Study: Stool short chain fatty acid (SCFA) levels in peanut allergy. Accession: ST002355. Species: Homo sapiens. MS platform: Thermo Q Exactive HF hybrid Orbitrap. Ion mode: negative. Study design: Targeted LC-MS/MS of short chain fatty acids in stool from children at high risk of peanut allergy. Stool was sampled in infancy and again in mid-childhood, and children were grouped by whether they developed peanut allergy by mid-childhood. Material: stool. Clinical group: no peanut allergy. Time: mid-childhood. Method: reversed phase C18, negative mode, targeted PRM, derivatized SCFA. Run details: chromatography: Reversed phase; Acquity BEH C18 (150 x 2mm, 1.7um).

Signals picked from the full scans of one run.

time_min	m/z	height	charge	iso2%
4.02	225.1067	8.1e5	1	-
4.02	213.1035	3.4e5	1	-
4.02	233.1542	1.4e5	1	-
4.02	208.0720	1.3e5	-	-
4.02	162.0186	9.8e4	-	-
4.02	215.0092	6.1e5	-	-
4.02	197.0751	3.8e5	-	-
4.02	245.1601	2.8e5	-	-
4.02	222.0878	2.2e5	1	-
4.02	194.0562	1.8e5	-	-
4.02	180.0405	7.3e4	-	-
4.03	239.1224	2.6e5	-	-
4.03	283.0854	2.4e5	-	-
4.03	236.1035	1.8e5	1	-
4.03	244.1538	3.9e4	-	-
4.04	190.9276	2.6e6	1	2
4.04	258.9155	8.0e5	1	-
4.04	180.8987	4.5e5	-	-
4.04	326.9030	3.2e5	1	-
4.04	248.8867	1.7e5	-	-
4.04	188.9323	1.5e5	-	-
4.04	182.8957	1.5e5	-	-
4.04	320.8859	1.4e5	-	-
4.04	207.9180	1.3e5	-	-
4.04	336.8587	1.1e5	-	-
4.04	242.8994	6.8e4	-	-
4.04	275.9057	6.1e4	-	-
4.04	191.9280	5.5e4	-	-
4.04	197.8890	5.5e4	-	-
4.04	250.8837	5.3e4	-	-
4.04	308.8635	5.2e4	-	-
4.04	256.9202	5.0e4	-	-
4.04	404.8457	4.8e4	-	-
4.04	264.8720	4.6e4	-	-
4.04	472.8330	4.4e4	-	-
4.04	310.8870	4.3e4	-	-
4.04	264.8815	3.4e4	-	-
4.04	339.9107	3.0e4	-	-
4.04	332.8688	3.0e4	-	-
4.04	386.8410	2.9e4	-	-
